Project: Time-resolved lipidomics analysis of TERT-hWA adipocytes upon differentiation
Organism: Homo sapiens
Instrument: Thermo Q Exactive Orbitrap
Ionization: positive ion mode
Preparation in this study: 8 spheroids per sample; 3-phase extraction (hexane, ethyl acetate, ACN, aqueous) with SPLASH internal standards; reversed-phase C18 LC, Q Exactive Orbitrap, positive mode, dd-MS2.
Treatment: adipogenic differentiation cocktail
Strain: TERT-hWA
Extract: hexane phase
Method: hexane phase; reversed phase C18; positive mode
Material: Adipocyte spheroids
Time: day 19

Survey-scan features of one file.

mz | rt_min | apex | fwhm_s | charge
338.342 | 11.01 | 2.8e4 | 27 | -
288.254 | 11.01 | 2.5e4 | 27 | -
550.218 | 11.06 | 2.5e5 | 14 | 1
518.515 | 11.06 | 6.6e4 | 21 | -
253.142 | 11.06 | 3.3e4 | 45 | -
553.370 | 11.10 | 1.7e5 | 13 | -
515.413 | 11.10 | 8.3e4 | 13 | -
269.074 | 11.10 | 5.2e4 | 113 | -
576.557 | 11.10 | 4.7e4 | 19 | -
572.848 | 11.10 | 3.7e4 | 30 | -
260.194 | 11.10 | 3.4e4 | 51 | -
497.259 | 11.10 | 3.3e4 | 45 | -
626.536 | 11.15 | 2.0e5 | 29 | 1
619.435 | 11.15 | 1.5e5 | 29 | 1
585.450 | 11.15 | 6.5e4 | 21 | -
572.489 | 11.15 | 5.6e4 | 19 | -
305.252 | 11.15 | 3.8e4 | 56 | -
284.994 | 11.15 | 3.6e4 | 24 | -
567.439 | 11.15 | 3.6e4 | 19 | -
337.235 | 11.15 | 3.4e4 | 48 | -
280.176 | 11.15 | 3.1e4 | 45 | -
303.290 | 11.15 | 2.9e4 | 59 | -
408.311 | 11.15 | 2.9e4 | 13 | -
567.892 | 11.15 | 2.9e4 | 56 | -
373.070 | 11.15 | 2.9e4 | 21 | -
358.251 | 11.19 | 2.2e5 | 381 | -
481.285 | 11.19 | 9.8e4 | 186 | 1
402.358 | 11.19 | 3.8e4 | 51 | -
258.207 | 11.19 | 3.1e4 | 51 | -
304.176 | 11.19 | 3.1e4 | 18 | -
380.280 | 11.19 | 3.1e4 | 43 | -
371.885 | 11.19 | 3.1e4 | 67 | -
326.342 | 11.19 | 2.8e4 | 45 | -
513.371 | 11.24 | 4.7e4 | 91 | -
274.165 | 11.24 | 3.0e4 | 27 | -
560.424 | 11.24 | 2.9e4 | 37 | -
385.154 | 11.24 | 2.9e4 | 26 | -
375.067 | 11.24 | 2.7e4 | 29 | -
268.155 | 11.24 | 2.6e4 | 16 | -
255.059 | 11.28 | 2.3e5 | 124 | -
741.565 | 11.28 | 9.6e4 | 21 | 1
296.243 | 11.28 | 5.5e4 | 323 | -
764.639 | 11.28 | 4.5e4 | 18 | -
400.233 | 11.28 | 3.3e4 | 37 | -
699.796 | 11.28 | 3.2e4 | 38 | -
763.555 | 11.28 | 3.0e4 | 13 | -
736.610 | 11.33 | 8.6e4 | 21 | 1
710.593 | 11.33 | 6.4e4 | 26 | -
417.378 | 11.33 | 4.5e4 | 116 | -
374.063 | 11.37 | 2.0e5 | 191 | -
520.474 | 11.37 | 5.3e4 | 13 | -
283.973 | 11.37 | 2.6e4 | 32 | -
715.549 | 11.41 | 8.3e4 | 24 | 1
643.492 | 11.41 | 6.2e4 | 16 | -
738.625 | 11.41 | 4.9e4 | 29 | -
569.434 | 11.41 | 2.4e4 | 13 | -
968.207 | 11.46 | 5.6e4 | 16 | -
497.832 | 11.46 | 3.3e4 | 19 | -
969.207 | 11.50 | 5.8e4 | 19 | 1
460.306 | 11.50 | 3.1e4 | 35 | -
317.305 | 11.50 | 3.0e4 | 45 | -
650.536 | 11.55 | 1.7e5 | 13 | 1
937.272 | 11.55 | 1.5e5 | 11 | 1
936.271 | 11.55 | 1.5e5 | 11 | -
655.492 | 11.55 | 1.4e5 | 13 | 1
322.186 | 11.55 | 1.4e5 | 438 | -
671.465 | 11.55 | 6.2e4 | 11 | -
793.508 | 11.55 | 5.2e4 | 13 | -
470.333 | 11.55 | 2.8e4 | 21 | -
631.810 | 11.59 | 3.9e4 | 62 | -
533.456 | 11.59 | 3.3e4 | 27 | -
287.155 | 11.59 | 3.0e4 | 24 | -
468.891 | 11.64 | 3.3e4 | 45 | -
787.841 | 11.64 | 3.0e4 | 21 | -
763.555 | 11.68 | 3.7e4 | 27 | -
257.100 | 11.68 | 3.6e4 | 59 | -
409.234 | 11.68 | 2.6e4 | 21 | -
568.578 | 11.72 | 2.6e5 | 16 | 1
610.625 | 11.72 | 1.8e5 | 16 | 1
1096.047 | 11.72 | 1.7e5 | 13 | 1
596.609 | 11.72 | 1.3e5 | 13 | 1
949.795 | 11.72 | 6.1e4 | 11 | -
334.837 | 11.72 | 5.5e4 | 121 | -
565.818 | 11.72 | 3.2e4 | 13 | -
572.848 | 11.72 | 3.1e4 | 21 | -
285.131 | 11.72 | 3.0e4 | 56 | -
294.264 | 11.72 | 2.8e4 | 21 | -
624.641 | 11.77 | 2.6e5 | 16 | 1
537.493 | 11.77 | 9.3e4 | 16 | -
670.562 | 11.77 | 8.8e4 | 13 | -
675.517 | 11.77 | 6.5e4 | 16 | -
470.812 | 11.77 | 6.2e4 | 563 | -
537.570 | 11.77 | 5.9e4 | 13 | -
559.473 | 11.77 | 5.3e4 | 13 | -
672.778 | 11.77 | 4.8e4 | 175 | -
476.906 | 11.77 | 4.0e4 | 183 | -
544.894 | 11.77 | 3.7e4 | 37 | -
384.347 | 11.77 | 3.5e4 | 48 | -
286.202 | 11.77 | 3.3e4 | 78 | -
286.274 | 11.77 | 3.2e4 | 70 | -
293.173 | 11.81 | 4.7e4 | 178 | -
291.872 | 11.81 | 3.0e4 | 27 | -
660.535 | 11.86 | 2.0e5 | 11 | 1
653.434 | 11.86 | 1.6e5 | 11 | -
712.234 | 11.86 | 1.1e5 | 14 | 1
532.531 | 11.86 | 7.0e4 | 22 | -
637.460 | 11.86 | 6.1e4 | 21 | -
378.358 | 11.86 | 4.6e4 | 159 | -
702.536 | 11.86 | 4.1e4 | 94 | -
422.385 | 11.86 | 3.7e4 | 13 | -
406.329 | 11.86 | 3.5e4 | 43 | -
363.311 | 11.86 | 3.4e4 | 24 | -
582.863 | 11.86 | 3.1e4 | 32 | -
638.572 | 11.90 | 2.2e5 | 14 | 1
683.486 | 11.90 | 6.1e4 | 11 | -
339.289 | 11.90 | 5.4e4 | 16 | -
359.859 | 11.90 | 4.2e4 | 105 | -
342.300 | 11.90 | 3.9e4 | 91 | -
283.175 | 11.90 | 3.7e4 | 75 | -
480.354 | 11.90 | 3.3e4 | 97 | -
261.131 | 11.90 | 3.2e4 | 48 | -
258.207 | 11.90 | 3.0e4 | 27 | -
283.190 | 11.90 | 3.0e4 | 48 | -
293.210 | 11.90 | 2.9e4 | 48 | -
727.469 | 11.95 | 2.6e5 | 14 | 1
743.444 | 11.95 | 1.1e5 | 11 | -
436.858 | 11.95 | 4.2e4 | 86 | -
408.311 | 11.95 | 3.1e4 | 30 | -
504.361 | 12.00 | 2.2e5 | 355 | 1
549.487 | 12.00 | 1.9e5 | 13 | 1
313.274 | 12.00 | 1.7e5 | 16 | -
657.468 | 12.00 | 1.7e5 | 11 | -
464.374 | 12.00 | 1.7e5 | 503 | -
751.550 | 12.00 | 1.6e5 | 11 | -
311.257 | 12.00 | 1.4e5 | 19 | -
359.205 | 12.00 | 1.3e5 | 188 | -
474.489 | 12.00 | 6.3e4 | 19 | -
456.230 | 12.00 | 5.3e4 | 178 | -
980.762 | 12.00 | 5.3e4 | 11 | -
332.206 | 12.00 | 4.3e4 | 134 | -
316.212 | 12.00 | 3.9e4 | 99 | -
284.994 | 12.00 | 3.3e4 | 56 | -
389.346 | 12.00 | 3.1e4 | 43 | -
558.510 | 12.04 | 1.8e5 | 14 | -
579.441 | 12.04 | 9.3e4 | 11 | -
567.499 | 12.04 | 8.9e4 | 11 | -
633.488 | 12.04 | 7.5e4 | 11 | -
263.082 | 12.04 | 3.9e4 | 105 | -
372.066 | 12.08 | 2.1e5 | 435 | -
560.423 | 12.08 | 4.0e4 | 16 | -
329.158 | 12.08 | 3.4e4 | 27 | -
313.236 | 12.08 | 3.3e4 | 16 | -
641.512 | 12.13 | 1.0e5 | 22 | 1
636.557 | 12.13 | 7.9e4 | 22 | -
269.136 | 12.13 | 4.7e4 | 113 | -
751.563 | 12.17 | 6.5e4 | 89 | -
399.178 | 12.17 | 4.0e4 | 102 | -
283.151 | 12.17 | 3.8e4 | 113 | -
317.305 | 12.17 | 3.5e4 | 24 | -
385.235 | 12.17 | 3.5e4 | 97 | -
311.147 | 12.17 | 3.4e4 | 35 | -
303.290 | 12.22 | 3.5e4 | 19 | -
283.226 | 12.26 | 3.3e4 | 19 | -
415.186 | 12.26 | 3.0e4 | 24 | -
351.100 | 12.31 | 1.7e5 | 186 | 1
271.033 | 12.31 | 7.6e4 | 116 | -
574.541 | 12.31 | 3.9e4 | 11 | -
406.329 | 12.31 | 3.5e4 | 16 | -
569.434 | 12.35 | 1.9e5 | 16 | 1
334.332 | 12.35 | 6.9e4 | 379 | -
671.486 | 12.35 | 5.9e4 | 11 | -
577.539 | 12.35 | 4.0e4 | 11 | -
337.235 | 12.35 | 3.5e4 | 32 | -
439.872 | 12.40 | 4.3e4 | 183 | -
284.186 | 12.40 | 3.4e4 | 105 | -
489.877 | 12.40 | 3.1e4 | 97 | -
385.154 | 12.40 | 2.9e4 | 21 | -
666.567 | 12.44 | 1.8e5 | 16 | 1
708.613 | 12.44 | 7.9e4 | 11 | -
1047.785 | 12.44 | 7.5e4 | 11 | -
762.820 | 12.44 | 4.9e4 | 177 | -
305.252 | 12.44 | 4.8e4 | 116 | -
278.269 | 12.44 | 3.5e4 | 86 | -
381.300 | 12.49 | 1.6e5 | 11 | -
736.645 | 12.49 | 8.9e4 | 11 | -
355.282 | 12.49 | 6.1e4 | 32 | -
299.147 | 12.49 | 4.5e4 | 126 | -
551.551 | 12.53 | 6.4e4 | 14 | -
1043.225 | 12.53 | 5.7e4 | 14 | 1
1042.225 | 12.53 | 5.0e4 | 11 | -
591.402 | 12.53 | 3.3e4 | 102 | -
710.630 | 12.58 | 1.1e5 | 19 | -
1010.290 | 12.58 | 1.0e5 | 11 | 1
769.596 | 12.58 | 8.8e4 | 19 | -
764.639 | 12.58 | 8.7e4 | 22 | 1
641.555 | 12.58 | 5.7e4 | 19 | -
521.458 | 12.58 | 5.1e4 | 11 | -
352.248 | 12.58 | 3.5e4 | 102 | -
290.196 | 12.58 | 3.5e4 | 113 | -
300.254 | 12.58 | 3.2e4 | 41 | -
